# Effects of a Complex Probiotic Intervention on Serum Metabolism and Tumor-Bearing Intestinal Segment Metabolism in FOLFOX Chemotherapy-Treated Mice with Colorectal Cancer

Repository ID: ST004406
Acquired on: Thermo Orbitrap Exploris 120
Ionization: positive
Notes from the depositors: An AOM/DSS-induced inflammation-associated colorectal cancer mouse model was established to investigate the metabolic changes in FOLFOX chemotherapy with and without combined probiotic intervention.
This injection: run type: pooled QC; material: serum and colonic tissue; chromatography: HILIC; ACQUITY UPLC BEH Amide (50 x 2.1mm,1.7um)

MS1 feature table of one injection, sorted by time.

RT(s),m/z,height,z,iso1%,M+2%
132,760.463,1.4e5,2,78,-
132,372.275,1.1e5,-,-,-
132,642.154,7.3e4,-,-,-
132,804.990,7.0e4,-,-,-
133,576.331,5.1e5,1,31,-
133,202.098,5.0e5,-,-,-
133,376.143,2.5e5,-,-,-
133,139.048,2.2e5,-,-,-
133,149.071,1.3e5,-,-,-
133,344.228,1.0e5,-,-,-
133,158.027,9.5e4,-,-,-
133,113.107,6.9e4,-,-,-
134,146.027,1.2e6,-,-,-
134,185.071,5.3e5,1,12,-
134,180.102,4.0e5,-,-,-
134,143.082,3.0e5,-,-,-
134,102.066,2.3e5,-,-,-
134,120.056,1.6e5,-,-,-
134,134.118,1.3e5,-,-,-
134,458.349,7.7e4,-,-,-
134,198.113,7.2e4,-,-,-
135,205.097,3.9e5,-,-,-
135,255.080,1.9e5,-,-,-
135,578.347,1.7e5,-,-,-
135,318.210,1.7e5,-,-,-
135,510.320,1.0e5,-,-,-
135,88.112,7.4e4,-,-,-
135,330.228,8.8e5,1,16,-
135,538.387,2.6e5,-,-,-
135,272.186,1.3e5,-,-,-
135,542.338,1.1e5,3,73,-
135,527.661,9.7e4,3,58,-
135,195.113,8.1e4,-,-,-
135,111.066,6.7e4,-,-,-
136,108.056,3.2e6,1,5,-
136,282.049,2.9e6,1,9,6
136,266.075,2.7e6,1,8,-
136,130.098,1.1e6,-,-,-
136,220.137,1.0e6,-,-,-
136,509.161,7.2e5,1,18,-
136,131.082,6.5e5,-,-,-
136,97.040,5.7e5,-,-,-
136,552.330,4.2e5,1,27,-
136,203.110,3.5e5,-,-,-
136,169.061,3.2e5,-,-,-
136,172.097,1.8e5,-,-,-
136,114.128,1.4e5,-,-,-
136,357.153,1.4e5,-,-,-
136,557.012,1.1e5,3,87,-
136,85.028,9.5e4,-,-,-
136,170.129,9.1e4,-,-,-
136,367.027,8.4e4,-,-,-
136,804.488,7.2e4,-,-,-
136,233.128,7.1e4,-,-,-
136,245.077,6.6e4,-,-,-
136,361.118,6.5e4,-,-,-
136,174.149,6.2e4,-,-,-
136,121.032,6.2e4,-,-,-
137,194.037,1.3e6,-,-,-
137,144.066,6.6e5,1,6,-
137,211.063,5.2e5,-,-,-
137,474.226,4.4e5,-,-,-
137,81.045,4.1e5,-,-,-
137,196.034,3.9e5,-,-,-
137,267.059,2.6e5,-,-,-
137,152.071,2.4e5,-,-,-
137,206.118,1.4e5,-,-,-
137,283.033,8.6e4,-,-,-
137,571.688,8.2e4,3,103,-
137,586.364,6.5e4,3,87,-
138,332.244,2.3e6,-,-,-
138,402.286,1.3e6,1,22,-
138,400.270,5.5e5,1,19,-
138,512.372,5.2e5,-,-,-
138,274.144,1.1e5,-,-,-
138,138.078,9.8e4,-,-,-
138,175.063,4.9e5,-,-,-
138,510.356,2.3e5,-,-,-
138,150.078,1.5e5,-,-,-
138,328.212,1.3e5,-,-,-
139,498.356,9.2e5,-,-,-
139,359.229,3.7e5,-,-,-
139,236.165,2.5e5,-,-,-
139,294.170,2.4e5,-,-,-
139,285.131,2.2e5,-,-,-
139,204.077,8.2e4,-,-,-
140,258.109,4.5e5,-,-,-
140,398.254,1.8e5,-,-,-
140,845.675,1.5e5,-,-,-
140,181.109,1.1e5,-,-,-
140,478.198,8.0e4,-,-,-
140,139.915,7.6e4,-,-,-
141,70.029,5.8e5,1,5,-
141,87.092,2.7e5,-,-,-
141,218.092,1.7e5,-,-,-
141,216.077,8.6e4,-,-,-
141,111.051,6.9e4,-,-,-
141,129.102,5.8e5,-,-,-
141,292.950,1.7e5,-,-,-
141,108.048,1.4e5,-,-,-
